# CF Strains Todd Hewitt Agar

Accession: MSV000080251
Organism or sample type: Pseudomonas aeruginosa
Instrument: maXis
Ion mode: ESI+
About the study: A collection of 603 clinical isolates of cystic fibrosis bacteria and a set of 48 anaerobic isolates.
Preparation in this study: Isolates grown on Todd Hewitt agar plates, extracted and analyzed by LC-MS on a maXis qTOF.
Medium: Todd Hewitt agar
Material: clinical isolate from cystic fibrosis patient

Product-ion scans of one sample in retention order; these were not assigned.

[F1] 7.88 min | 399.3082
399.3057	100.0,
109.1056	17.0,
227.0171	17.0,
218.0910	13.7,
323.9918	12.0,
323.3087	11.8,
297.2960	11.6,
339.9969	10.1,
350.9409	10.1,
311.1190	9.7,
397.2226	9.3,
295.9026	8.9,
270.9325	8.5,
277.1024	8.3,
272.9453	6.2,
357.1500	6.2,
355.7276	5.6,
376.6673	5.0,
397.2503	5.0

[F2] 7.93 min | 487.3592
487.3575	100.0,
233.1150	19.0,
189.0926	15.4,
135.1177	14.4,
164.9378	12.2,
273.0344	11.2,
189.1308	11.0,
121.0591	10.8,
203.0869	9.8,
232.0743	9.0,
249.0890	9.0,
316.8188	9.0,
372.8810	9.0,
244.9368	8.8,
399.2186	8.8,
388.8524	8.6,
321.9274	8.4,
485.3239	8.4,
191.0934	8.0,
342.1856	7.8,
260.2039	7.4,
371.1570	5.4

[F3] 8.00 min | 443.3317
443.3353	100.0,
121.1072	15.6,
163.1071	15.6,
111.0810	14.0,
200.0247	13.8,
426.2782	11.9,
189.0132	11.7,
325.8878	11.7,
229.1159	11.5,
233.1172	10.9,
221.0133	10.7,
84.0909	10.3,
373.2226	10.3,
441.3741	10.3,
171.1193	9.6,
140.9610	9.4,
175.0343	9.4,
233.0079	9.0,
385.1020	8.6,
325.3282	8.4,
293.2144	8.2,
340.3235	7.6

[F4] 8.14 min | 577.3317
379.1693	100.0,
407.2005	48.7,
380.1731	38.2,
104.9930	15.9,
381.1701	14.9,
408.1975	13.6,
360.0382	12.1,
233.1125	10.7,
261.1452	10.1,
368.7547	9.8,
115.0315	9.2,
111.1188	8.9,
373.9723	8.8,
307.2154	8.5,
516.3261	8.5,
575.3778	8.3,
142.9174	8.2,
215.0986	7.6,
267.0825	7.6,
123.9392	6.9,
244.1381	6.7,
256.8066	6.7

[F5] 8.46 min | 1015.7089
685.4304	100.0,
686.4321	39.6,
687.4297	16.7,
262.1119	12.0,
704.4407	11.3,
357.1557	10.9,
685.2308	10.9,
651.9962	10.7,
521.2606	10.4,
596.0637	10.2,
422.8209	10.0,
629.1896	10.0,
687.0846	9.8,
239.8546	9.6,
259.9568	9.6,
779.5114	9.6,
328.9343	9.4,
351.8988	9.4,
405.0423	9.3,
349.1892	9.1,
1015.7156	9.1,
465.2045	8.7

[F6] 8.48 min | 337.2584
224.1277	100.0,
195.0885	20.9,
225.1300	15.2,
194.0804	14.1,
150.0913	11.8,
109.0686	8.7,
152.1067	8.2,
337.2572	7.8,
122.0983	7.5,
108.0803	6.6,
196.0833	6.4,
137.0974	6.3,
151.0951	6.2,
110.1070	6.0,
178.0405	6.0,
207.7771	5.5,
278.2760	5.4,
128.0967	5.3,
243.8960	4.7,
214.2192	4.6,
100.9202	4.4,
153.0818	4.4

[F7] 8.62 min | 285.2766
175.0631	100.0,
188.0683	47.1,
186.0583	24.5,
140.0020	13.3,
146.0580	12.2,
115.9607	11.4,
154.0681	11.4,
152.0514	11.0,
159.0677	10.0,
223.7702	10.0,
173.0542	9.8,
184.0717	9.6,
222.1169	9.6,
220.1806	9.4,
244.1283	9.4,
95.8664	9.2,
147.0668	9.2,
174.0547	9.0,
176.8246	9.0,
192.0645	9.0,
62.0277	8.8,
162.0957	8.2

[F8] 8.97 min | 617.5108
617.5111	100.0,
615.5714	47.0,
121.0874	20.3,
195.1070	13.9,
379.1138	13.7,
615.2430	13.7,
181.0474	12.8,
218.0677	12.8,
337.1022	12.4,
375.1567	12.0,
165.1113	11.7,
121.1027	11.5,
615.7145	11.5,
137.1308	11.3,
581.4344	11.3,
203.0641	11.1,
410.8564	11.1,
540.3448	11.1,
549.3887	10.9,
197.1169	10.7,
481.0081	10.7,
456.0318	10.5

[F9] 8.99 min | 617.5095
617.5082	100.0,
615.5743	55.5,
355.3494	13.1,
615.8627	13.1,
266.1732	12.9,
376.1855	12.3,
197.0779	12.1,
250.1788	12.1,
278.8328	11.7,
304.8502	11.5,
112.0805	11.1,
299.1123	11.1,
470.3642	11.1,
231.1484	10.9,
359.1669	10.9,
365.2125	10.4,
271.1029	10.2,
541.2788	10.2,
448.7299	10.0,
579.0498	10.0,
579.5187	10.0,
423.3241	9.8

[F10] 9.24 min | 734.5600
184.0736	100.0,
591.5306	44.1,
592.5367	26.1,
565.5178	19.6,
322.3018	16.4,
395.9284	11.8,
377.2945	10.2,
416.2157	9.9,
426.0848	9.3,
301.2062	9.1,
573.4955	9.1,
734.5608	9.1,
135.1453	8.7,
591.6180	8.7,
368.1664	8.6,
592.5988	8.3,
374.9565	8.1,
381.2924	8.1,
675.4073	8.1,
185.1359	7.9,
302.1972	7.9,
579.5500	7.8

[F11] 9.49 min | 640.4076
640.4060	100.0,
229.1440	35.7,
87.0431	30.6,
130.8469	21.0,
638.6170	20.5,
637.3906	20.3,
399.2699	19.8,
638.3876	19.8,
637.2751	19.5,
201.1170	18.7,
211.0965	17.7,
235.1490	17.2,
147.0678	17.0,
200.1202	17.0,
506.3459	17.0,
213.0999	16.7,
283.2651	16.5,
637.9312	16.2,
311.3016	16.0,
108.0844	15.4,
158.1539	15.4,
363.8574	14.9

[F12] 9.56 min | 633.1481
633.1483	100.0,
357.0705	30.1,
631.4015	28.3,
358.0709	21.6,
572.3893	18.7,
630.3849	15.0,
87.0440	14.1,
107.0864	13.1,
157.0836	12.5,
371.1648	12.5,
520.2969	12.5,
223.0779	12.3,
248.1273	12.3,
326.1585	12.3,
371.1055	12.3,
151.0921	12.1,
491.3701	12.1,
475.3569	11.6,
293.1698	11.4,
306.1308	11.4,
631.4934	11.4,
286.0097	11.2

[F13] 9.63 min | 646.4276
646.4267	100.0,
262.1415	27.8,
586.4053	24.9,
534.3061	19.2,
644.4204	18.3,
234.1500	17.4,
241.1057	14.1,
587.4066	13.8,
362.1554	13.7,
474.2772	12.9,
391.1963	11.7,
280.1526	11.5,
643.4255	10.9,
216.0997	10.5,
472.2720	10.4,
111.0454	9.5,
588.4261	9.4,
212.1581	8.5,
176.1461	8.3,
138.0872	7.8,
298.1678	7.8,
213.1147	7.7

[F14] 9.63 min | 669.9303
669.9233	100.0,
666.4578	60.5,
261.1701	57.1,
667.5399	57.1,
483.3660	55.8,
266.1799	54.4,
63.0875	49.7,
236.1640	48.3,
258.1685	47.6,
115.0762	46.9,
290.1116	46.9,
87.0483	44.9,
484.3890	44.2,
307.2292	42.8,
328.2032	42.8,
397.2243	42.1,
667.4386	41.5,
197.1115	40.8,
255.1485	40.8,
415.2301	40.1,
537.3068	40.1,
200.1289	39.5

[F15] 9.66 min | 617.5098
617.5131	100.0,
615.5793	19.6,
330.2405	15.4,
615.4429	10.4,
329.2422	8.3,
371.9637	7.9,
198.1257	7.6,
544.4095	7.1,
97.1024	6.9,
153.1343	6.8,
283.2550	6.7,
151.0602	6.4,
447.2653	6.4,
133.0917	6.2,
227.1191	6.2,
143.9814	5.9,
149.0221	5.8,
244.1003	5.8,
381.3192	5.8,
446.3241	5.8,
615.7587	5.8,
256.9495	5.7

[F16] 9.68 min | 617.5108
617.5109	100.0,
615.5764	54.6,
615.4501	28.3,
329.2376	14.7,
528.2284	13.2,
523.2555	12.8,
205.0692	12.6,
123.1216	11.8,
292.2384	11.6,
574.5051	11.1,
519.3629	10.6,
193.1185	10.5,
241.2021	10.5,
185.8888	10.1,
261.1765	10.1,
330.2515	10.1,
335.2271	9.9,
275.2166	9.8,
354.9375	9.8,
209.0338	9.6,
559.3947	9.4,
527.5114	9.3

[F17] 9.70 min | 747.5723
747.5748	100.0,
745.5596	54.8,
117.0895	36.1,
607.3898	34.1,
686.4752	21.6,
745.5009	21.6,
233.1717	20.6,
687.4719	18.6,
663.4547	16.5,
175.1320	15.7,
255.1595	14.8,
195.0058	14.5,
685.4751	14.2,
185.1147	13.5,
215.1308	13.0,
331.2126	12.6,
170.0551	12.3,
297.9622	12.3,
127.0705	11.8,
389.2530	11.8,
635.4528	11.8,
738.5123	11.6

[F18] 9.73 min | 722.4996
685.4373	100.0,
686.4329	18.1,
607.3854	13.2,
551.3220	12.0,
663.4521	10.0,
578.5176	7.5,
495.2611	7.1,
241.0689	6.8,
87.0423	5.5,
577.5143	5.4,
81.0724	5.2,
208.0406	5.0,
477.3100	5.0,
384.1590	4.9,
685.2008	4.4,
685.5335	4.4,
552.3383	4.3,
641.8949	4.3,
524.6665	4.2,
596.3366	4.2,
683.1002	4.1

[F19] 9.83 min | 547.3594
413.2630	100.0,
157.0829	91.4,
158.0878	37.5,
414.2680	35.5,
301.1372	28.5,
415.2769	24.2,
298.3444	22.2,
545.3867	21.0,
545.3737	19.9,
166.1604	14.5,
158.1191	14.0,
164.0989	14.0,
302.1386	13.4,
324.1499	13.4,
381.2499	12.7,
289.1339	12.4,
284.8133	12.2,
416.0793	12.0,
231.0670	11.8,
303.3425	11.8,
547.3515	11.3,
156.1380	11.1

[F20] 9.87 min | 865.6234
865.6231	100.0,
413.2586	23.2,
274.1816	15.5,
565.5173	14.8,
291.2223	14.6,
474.3492	14.6,
566.5104	14.6,
383.2587	14.4,
417.2758	14.4,
566.6361	13.8,
195.1430	13.5,
380.1555	13.1,
258.2384	12.9,
304.0487	12.9,
661.4869	12.9,
863.5457	12.5,
233.1686	12.0,
225.0208	11.8,
239.8484	11.6,
365.1667	11.6,
249.8705	11.4,
436.1313	11.4

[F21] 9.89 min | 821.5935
821.5925	100.0,
228.7940	14.1,
523.4598	13.7,
309.1868	13.5,
133.0872	13.1,
525.1167	12.5,
336.1556	12.3,
686.4128	12.3,
762.4942	12.1,
381.1603	11.7,
288.1942	11.1,
232.0166	10.5,
663.3754	10.5,
250.1410	10.3,
340.0375	10.3,
342.7703	10.3,
354.9709	10.1,
395.1496	10.1,
308.1460	9.7,
690.2672	9.7,
291.1416	9.5,
543.2323	9.5

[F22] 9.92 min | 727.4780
685.4323	100.0,
686.4346	65.7,
727.4723	28.5,
87.0423	20.8,
688.4580	19.8,
361.2801	15.4,
477.3139	14.7,
261.1734	13.3,
273.1757	12.9,
414.2688	12.9,
423.8768	12.6,
297.1629	12.0,
685.5662	12.0,
133.0832	11.8,
435.7999	11.8,
241.0700	11.7,
285.8106	11.7,
687.4413	11.7,
388.2624	11.5,
389.2621	11.3,
315.2149	11.1,
359.2049	10.9

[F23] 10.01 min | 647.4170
645.4897	100.0,
647.4202	74.9,
281.1428	25.9,
250.1794	18.7,
235.1297	17.1,
475.2660	15.4,
587.3913	14.7,
115.0786	14.4,
535.2814	14.0,
613.2671	12.9,
588.3959	12.6,
171.1198	12.0,
159.1233	11.8,
440.0356	11.5,
512.3008	11.5,
121.0615	10.8,
236.1340	10.6,
280.9620	10.6,
339.1738	10.2,
434.3411	10.2,
515.2748	10.2,
365.3084	10.1

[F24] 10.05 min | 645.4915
645.4909	100.0,
162.0505	11.4,
263.1371	10.1,
643.5887	7.5,
330.2741	7.4,
235.1282	7.1,
99.0813	6.8,
427.7126	6.3,
324.9059	6.1,
373.2041	6.0,
642.9151	5.9,
254.9783	5.9,
448.9708	5.7,
117.9258	5.6,
176.0672	5.6,
415.2409	5.6,
197.1118	5.4,
503.5284	5.2,
575.3782	5.2,
594.4550	5.1,
227.1077	5.0,
642.4999	5.0

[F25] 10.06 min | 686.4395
686.4354	100.0,
319.2015	33.7,
684.4352	29.6,
200.1232	25.7,
683.4209	25.7,
354.2342	23.6,
376.3637	21.5,
81.0295	20.6,
229.1434	20.3,
520.4905	20.3,
108.0887	20.0,
684.6654	20.0,
389.2726	19.7,
652.1196	19.7,
671.7896	19.7,
469.3223	19.1,
133.0827	18.8,
145.0907	18.5,
518.3793	18.5,
415.2368	18.2,
309.1839	17.9,
205.0495	17.6

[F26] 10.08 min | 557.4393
557.4368	100.0,
311.2966	11.4,
515.3270	9.9,
555.2354	9.0,
366.8026	8.4,
390.3422	8.4,
177.1104	8.1,
136.1410	7.9,
184.9171	7.5,
537.3598	7.4,
448.2545	7.2,
548.0994	7.0,
299.9796	6.9,
303.0933	6.9,
233.0233	6.7,
283.2672	6.7,
554.8686	6.6,
162.0554	6.5,
66.0553	6.4,
386.1446	6.4,
555.3860	6.4,
348.8369	6.2

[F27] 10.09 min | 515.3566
513.4098	100.0,
515.3509	53.8,
469.3174	21.7,
246.2391	14.6,
205.1689	14.2,
513.2667	13.6,
283.2620	12.8,
357.1995	12.8,
475.3357	12.8,
288.1848	12.4,
476.2723	11.3,
256.2691	11.1,
168.9911	10.9,
230.1131	10.7,
402.2152	10.7,
204.0798	10.5,
190.9011	10.3,
385.2076	10.3,
149.1461	10.1,
239.1289	9.9,
193.0744	9.7,
403.2924	9.3

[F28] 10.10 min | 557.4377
557.4377	100.0,
378.1701	6.4,
301.0512	5.8,
555.3690	5.7,
555.3773	5.1,
474.3391	5.1,
184.8927	5.0,
313.2585	4.8,
268.8427	4.7,
325.1705	4.7,
519.9910	4.6,
58.0404	4.5,
181.9500	4.5,
448.2543	4.5,
554.3828	4.4,
138.1313	4.4,
227.1792	4.3,
273.1624	4.3,
401.2150	4.3,
415.4346	4.3,
457.2895	4.3,
535.4166	4.3

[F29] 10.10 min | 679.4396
679.4402	100.0,
677.4184	57.1,
677.4645	45.4,
239.0909	32.8,
221.0827	30.3,
409.2625	24.1,
676.4749	22.0,
118.0940	21.6,
619.4398	21.3,
369.2125	19.5,
607.3773	19.3,
677.5199	18.3,
193.0851	16.7,
518.1838	16.3,
215.1567	15.8,
230.1432	15.6,
598.3524	15.6,
359.1444	15.1,
495.2646	15.1,
157.1082	14.9,
677.7687	14.9,
177.0654	14.7

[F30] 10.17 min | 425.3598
425.3600	100.0,
311.2952	5.4,
212.7668	5.1,
167.9334	5.0,
235.2104	4.8,
247.1635	4.8,
198.0982	4.7,
411.3408	4.5,
333.2032	4.3,
116.0508	4.2,
301.2137	4.2,
274.9003	3.9,
387.3608	3.9,
176.0355	3.8,
271.2179	3.8,
308.1465	3.8,
418.9678	3.8,
268.2567	3.7,
367.2256	3.6,
408.3506	3.4,
333.0762	3.2,
386.9814	3.2

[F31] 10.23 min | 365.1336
320.7733	100.0,
363.2177	91.7,
184.8822	88.3,
183.1832	86.7,
196.0916	83.3,
81.0671	81.7,
202.0489	81.7,
147.1140	80.0,
50.9219	75.0,
191.0634	73.3,
263.1145	71.7,
167.1461	70.0,
178.0723	68.3,
361.1143	68.3,
355.9387	66.7,
333.1815	65.0,
256.2623	61.7,
162.9044	46.7,
363.1912	41.7

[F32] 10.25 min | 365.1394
183.1860	100.0,
184.1936	86.9,
238.1558	82.9,
363.1648	77.6,
158.9629	76.3,
318.3356	71.0,
326.3445	69.7,
80.9455	68.4,
182.1086	68.4,
335.1549	65.8,
306.1574	63.1,
338.2628	59.2,
324.3258	55.3,
349.2608	44.7,
349.3128	42.1,
105.0496	40.8

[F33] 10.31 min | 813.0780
215.1392	100.0,
117.0917	97.4,
175.1326	85.0,
233.1725	84.3,
186.1263	74.5,
200.1204	73.2,
273.1841	72.6,
117.1063	66.7,
331.2534	66.7,
291.2117	66.0,
737.4959	62.1,
229.1460	52.9,
157.1006	50.3,
287.1765	50.3,
118.0638	46.4,
359.7626	46.4,
221.1330	44.4,
259.9058	43.1,
244.1565	42.5,
197.1161	41.2,
591.5253	41.2,
245.1733	40.5

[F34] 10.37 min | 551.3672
204.1283	100.0,
323.9856	80.6,
381.8716	78.6,
542.7331	74.8,
88.0561	69.9,
549.4276	69.9,
275.2037	65.0,
505.3277	64.1,
548.4361	59.2,
133.0862	58.2,
327.1924	58.2,
307.1947	56.3,
402.6862	56.3,
328.2072	53.4,
284.8191	52.4,
325.1281	51.4,
494.1733	51.4,
549.3895	51.4,
357.1736	50.5,
412.1194	50.5,
521.0032	50.5,
98.9211	49.5

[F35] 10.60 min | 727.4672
727.4641	100.0,
685.4377	42.6,
589.4828	34.2,
679.5298	31.4,
258.1659	24.8,
336.1405	23.0,
221.0808	22.7,
200.1200	22.0,
488.3071	21.7,
274.1814	21.1,
311.1153	21.1,
723.6692	20.5,
411.2266	20.2,
319.2039	19.9,
119.0853	19.3,
307.2319	19.3,
87.0569	18.6,
685.5735	18.6,
635.8834	18.3,
157.1254	18.0,
421.1624	17.7,
237.1465	17.4

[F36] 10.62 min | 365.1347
363.1977	100.0,
90.9767	65.4,
363.3345	65.4,
184.8887	60.7,
183.1841	54.2,
267.1956	54.2,
349.3135	52.3,
331.8610	47.7,
119.0593	43.9,
186.0566	41.1,
182.1402	38.3,
324.3247	30.8

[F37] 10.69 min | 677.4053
677.4056	100.0,
607.3821	19.4,
663.4507	17.1,
302.2043	15.6,
386.1834	15.6,
675.4453	13.5,
591.5106	13.1,
359.0238	12.9,
552.3283	12.9,
675.5486	12.9,
454.3185	12.5,
540.2711	12.3,
592.5118	12.0,
625.3513	12.0,
674.5358	12.0,
631.4047	11.6,
416.2818	11.4,
558.3481	11.4,
450.9646	11.0,
497.2711	11.0,
509.2714	10.8,
513.3890	10.8

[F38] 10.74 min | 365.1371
109.0791	100.0,
184.1747	100.0,
128.1082	98.8,
113.0933	90.5,
234.2330	85.7,
111.0791	78.6,
235.2411	71.4,
237.1077	61.9,
305.1530	61.9,
363.1762	60.7,
122.1071	57.1,
183.1806	53.6,
352.3922	52.4,
298.3091	50.0,
292.8544	44.0,
363.3126	41.7,
162.0455	40.5,
312.7035	38.1,
285.3004	36.9,
322.2241	32.2

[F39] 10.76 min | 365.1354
121.9796	100.0,
331.1813	72.1,
363.1584	72.1,
363.3198	66.2,
239.1382	52.9

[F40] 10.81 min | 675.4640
673.4316	100.0,
667.6321	63.4,
82.9464	60.7,
87.0441	58.1,
121.0984	57.1,
675.4734	57.1,
247.0600	53.6,
247.2069	53.6,
530.2680	51.8,
533.0687	48.2,
242.0952	46.4,
273.0475	46.4,
522.4008	46.4,
211.0822	45.5,
331.1376	45.5,
403.1964	44.7,
471.1623	43.8,
561.4231	43.8,
673.5317	43.8,
417.0407	42.8,
618.7028	42.8,
672.4641	42.8

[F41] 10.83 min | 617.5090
617.5075	100.0,
615.5804	93.0,
107.0639	77.0,
401.3307	76.0,
615.5078	76.0,
87.0419	74.0,
467.9232	64.0,
301.2135	62.0,
549.4127	61.0,
133.0850	60.0,
261.2665	56.0,
615.4643	53.0,
329.3279	51.0,
199.1346	50.0,
242.2902	50.0,
361.2650	49.0,
168.9679	48.0,
278.2226	48.0,
453.2940	48.0,
273.1758	47.0,
256.9977	46.0,
433.2432	46.0

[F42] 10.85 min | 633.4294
633.4314	100.0,
521.3043	25.8,
631.3929	23.7,
101.0597	17.1,
522.3064	15.4,
409.1918	15.0,
631.5952	14.7,
429.7861	14.1,
199.1287	13.5,
193.0547	12.1,
117.0915	11.7,
631.4381	11.3,
291.2361	11.1,
630.4517	10.9,
300.2477	10.8,
599.4250	10.8,
349.1148	10.4,
418.9749	10.2,
524.3058	10.2,
461.2852	10.0,
207.0979	9.8,
237.1560	9.8

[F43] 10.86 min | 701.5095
701.5001	100.0,
698.4571	19.3,
229.1488	18.1,
589.3679	17.3,
120.9890	17.1,
365.2199	15.2,
174.9290	15.0,
101.0977	14.3,
176.0641	14.3,
291.2113	13.7,
645.4341	13.7,
698.4423	13.7,
103.0781	13.5,
287.1526	13.5,
488.2857	13.3,
589.2960	13.3,
463.4010	13.1,
679.4677	13.1,
487.3217	12.9,
590.2968	12.9,
302.7122	12.7,
464.1973	12.7

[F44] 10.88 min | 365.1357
294.9844	100.0,
197.1426	90.7,
163.0694	77.3,
237.2332	74.7,
183.1913	64.0,
149.0323	56.0,
184.8903	53.3,
324.3544	50.7,
192.2276	42.7,
158.9629	41.3,
349.3241	33.3

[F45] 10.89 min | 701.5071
701.5090	100.0,
698.4441	30.8,
589.4154	17.7,
200.1236	16.4,
206.1442	16.2,
699.4522	15.4,
459.3141	14.6,
698.9647	14.6,
699.9439	14.6,
182.8982	14.2,
635.5451	13.0,
147.0899	12.6,
256.1765	12.4,
376.2173	12.4,
265.1791	12.2,
130.0865	12.0,
426.1027	12.0,
380.2303	11.8,
635.5952	11.8,
461.2823	11.6,
438.3648	11.4,
650.4659	11.4

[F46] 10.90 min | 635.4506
635.4482	100.0,
633.4340	37.1,
524.3247	16.5,
522.3074	14.3,
523.3255	13.4,
632.4002	12.7,
311.2956	11.0,
521.3160	10.7,
532.9837	9.8,
579.3805	9.8,
216.9342	9.7,
235.1105	8.9,
247.8710	8.9,
283.2632	8.9,
391.1782	8.8,
561.3563	8.8,
141.0820	8.7,
390.3019	8.7,
597.4265	8.7,
543.3878	8.5,
353.9471	8.2,
154.0862	8.1

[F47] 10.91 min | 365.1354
324.3301	100.0,
117.0771	88.6,
107.0890	84.3,
350.3361	82.9,
183.1770	75.7,
305.1571	75.7,
337.0471	75.7,
145.0145	71.4,
362.3440	68.6,
58.9987	64.3,
256.2662	62.8,
184.1751	60.0,
264.9855	55.7,
347.1768	52.9,
184.8854	47.1

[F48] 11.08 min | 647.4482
647.4433	100.0,
211.0603	45.7,
121.0658	39.6,
535.3152	24.7,
490.3888	19.5,
286.1440	18.5,
363.1755	18.1,
165.0537	17.4,
490.3477	15.8,
341.1938	15.5,
462.2913	15.3,
344.2225	14.7,
645.4851	14.7,
229.0669	14.4,
305.1477	13.3,
193.0439	13.0,
112.0470	12.4,
587.4305	12.4,
176.0618	11.9,
332.1408	11.9,
251.0509	11.2,
589.4268	11.2

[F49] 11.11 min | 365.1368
227.1379	100.0,
254.0493	94.9,
184.8836	87.4,
231.0615	81.0,
256.2562	74.7,
160.9618	73.4,
324.3689	68.4,
97.1008	63.3,
284.2908	62.0,
246.2271	58.3,
195.0632	57.0,
192.2387	55.7,
350.3206	53.2,
309.1598	49.4,
137.0544	48.1,
229.1135	45.6,
312.3241	40.5,
176.1091	34.2,
124.1121	32.9,
362.2450	30.4

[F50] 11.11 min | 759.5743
759.5786	100.0,
261.1771	25.5,
591.4974	25.2,
239.0925	24.3,
132.0439	24.0,
173.1598	23.7,
756.4722	23.7,
606.4582	23.4,
134.1147	22.5,
107.9669	21.2,
186.1197	21.2,
648.4726	20.6,
692.5327	20.6,
728.5258	20.3,
356.7158	20.0,
359.0211	20.0,
478.3320	19.4,
215.1476	18.8,
730.4641	18.8,
756.5927	18.8,
326.2082	18.5,
418.3379	18.5

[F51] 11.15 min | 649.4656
649.4644	100.0,
647.4488	46.5,
537.3431	16.3,
535.3212	13.2,
213.0750	10.7,
536.3163	10.5,
406.2375	8.4,
242.2942	7.7,
425.2382	7.5,
181.0455	7.4,
160.0352	7.3,
590.2422	7.3,
211.0962	7.2,
216.9250	7.1,
538.3387	7.1,
93.0672	7.0,
214.1091	7.0,
536.3694	6.7,
646.9080	6.5,
226.9465	6.4,
424.2427	6.4,
217.1098	6.3

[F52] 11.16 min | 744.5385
744.5412	100.0,
742.5301	21.9,
742.0136	19.8,
121.0639	19.6,
175.0335	17.8,
229.1379	16.7,
577.5082	16.5,
632.4266	16.2,
283.1460	15.7,
688.3757	15.5,
251.0926	15.2,
683.9754	15.2,
685.7963	15.0,
120.0011	14.7,
205.2066	14.7,
308.1489	14.7,
441.2340	14.4,
218.9180	13.9,
615.5158	13.9,
321.2014	13.7,
502.2769	13.7,
707.4231	13.7

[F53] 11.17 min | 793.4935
793.4901	100.0,
218.9238	19.6,
659.4111	19.4,
186.1254	16.1,
233.1759	15.3,
328.9143	14.8,
356.7538	14.8,
495.2490	14.8,
789.6160	14.8,
107.9671	14.5,
608.4091	14.5,
727.4969	14.5,
457.9845	14.0,
200.1296	13.5,
374.1619	13.5,
465.3740	13.5,
491.3415	13.5,
558.5760	13.5,
203.1444	13.3,
328.2188	13.3,
430.4480	13.0,
617.5142	12.8

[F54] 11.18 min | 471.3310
471.3285	100.0,
469.3997	22.2,
434.8019	17.5,
311.2890	15.8,
357.9338	15.8,
353.2331	14.3,
313.1296	14.1,
357.1407	13.3,
429.2733	13.3,
468.3105	13.1,
176.0650	12.6,
368.3474	12.3,
469.4483	12.1,
116.0468	11.6,
385.1895	11.6,
172.1123	10.9,
284.2643	9.9,
386.1694	9.6,
182.0446	9.4,
251.0579	9.4,
393.0006	9.1,
301.8152	8.6

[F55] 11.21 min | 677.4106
677.4147	100.0,
495.2675	25.5,
467.2099	21.7,
674.5619	21.1,
209.1173	20.1,
158.9727	18.6,
82.9465	18.0,
226.9508	17.0,
139.1122	15.5,
401.1835	15.5,
290.9758	15.2,
659.5265	15.2,
675.4490	15.2,
443.1347	14.4,
627.9647	14.4,
477.3231	13.9,
561.4911	13.9,
662.3732	13.9,
292.2353	13.1,
346.2059	13.1,
383.2829	12.9,
319.0521	12.6

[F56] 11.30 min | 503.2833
503.2799	100.0,
457.2786	25.7,
458.2892	20.2,
501.3351	12.9,
371.1773	12.6,
259.1250	11.6,
176.0647	10.9,
179.1458	10.9,
211.0250	10.5,
253.8687	10.5,
90.9752	10.4,
168.0779	10.4,
209.0771	10.2,
342.1974	10.0,
385.1694	9.9,
467.8167	9.5,
162.0478	9.4,
311.1518	9.4,
457.1485	9.2,
229.1045	9.0,
266.3200	8.7,
398.1161	8.7

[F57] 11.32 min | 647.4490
647.4495	100.0,
211.0616	24.8,
213.0812	18.1,
193.0513	17.7,
645.4995	16.7,
535.3179	15.9,
644.6221	15.9,
645.4220	15.2,
587.4159	14.5,
475.3010	13.6,
256.7942	13.0,
464.8973	12.9,
345.1714	12.1,
589.4436	12.0,
365.1869	11.2,
378.4223	10.9,
576.4996	10.7,
194.1258	10.3,
468.2681	10.3,
149.0580	10.1,
203.0619	10.1,
226.9491	10.1

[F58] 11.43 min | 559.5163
559.5162	100.0,
557.4323	19.4,
218.9178	15.6,
371.1606	14.0,
524.9592	14.0,
87.0425	13.7,
108.1137	12.7,
252.9891	12.7,
363.1236	12.7,
184.8852	12.3,
258.0991	11.5,
125.0953	11.3,
365.9589	11.2,
468.7204	11.0,
544.5232	11.0,
357.1466	10.8,
554.1633	10.2,
183.0060	9.8,
284.8138	9.8,
120.0032	9.6,
516.3210	9.6,
162.0482	9.4

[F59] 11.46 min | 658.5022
658.5011	100.0,
547.3785	13.0,
656.4874	12.9,
544.3674	12.7,
225.0770	11.8,
546.3779	8.9,
432.2371	8.5,
299.9114	5.6,
434.2558	5.6,
524.8405	4.8,
591.4807	4.8,
485.2174	4.0,
651.4606	4.0,
489.2148	3.9,
284.0931	3.8,
439.1439	3.8,
655.6788	3.8,
221.0376	3.6,
490.3411	3.6,
545.4650	3.6,
593.5074	3.5,
175.1427	3.5

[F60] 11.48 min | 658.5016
658.5025	100.0,
546.3766	19.7,
656.4856	9.3,
547.3761	7.1,
434.2446	5.8,
544.3566	5.6,
225.0773	4.7,
545.3781	3.5,
656.5474	3.3,
427.2398	3.2,
270.2203	3.2,
388.9183	3.1,
638.2890	2.9,
200.1178	2.9,
162.9044	2.9,
309.2083	2.9,
337.9628	2.9,
524.2524	2.8,
222.9892	2.8,
549.3395	2.8,
649.4316	2.8,
418.3210	2.7

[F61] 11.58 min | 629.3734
629.3726	100.0,
255.1595	7.4,
430.2906	6.8,
162.0557	6.7,
466.9829	6.3,
88.9783	6.1,
449.4263	6.0,
589.3965	5.9,
318.9923	5.8,
365.1984	5.8,
176.0700	5.5,
457.2737	5.5,
171.1120	5.4,
222.9688	5.4,
329.2419	5.4,
177.1135	5.3,
218.9206	5.3,
279.8703	5.3,
485.3050	5.3,
543.4611	5.2,
154.9731	5.1,
386.8059	5.0

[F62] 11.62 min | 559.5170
559.5165	100.0,
515.3281	67.5,
158.9628	53.3,
557.4319	34.6,
218.9203	31.9,
135.9672	30.1,
557.4902	23.2,
315.0877	22.8,
195.1046	22.5,
437.2457	21.5,
320.0544	21.1,
96.9264	20.8,
215.1308	19.7,
256.9373	19.4,
490.3889	19.4,
254.9846	19.0,
357.1382	18.3,
501.4072	18.3,
216.9189	17.7,
378.7972	17.7,
528.8140	17.7,
513.4664	17.3

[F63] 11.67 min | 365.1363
265.2239	100.0,
122.0190	75.3,
203.0982	67.5,
149.0223	63.6,
183.1775	62.4,
184.8954	59.7,
307.1803	59.7,
365.1378	50.6,
213.0072	49.3,
363.1982	49.3,
211.0273	48.0,
293.1328	48.0,
323.3092	48.0,
322.1414	41.6,
162.0426	37.7,
163.0311	37.7,
320.0966	37.7
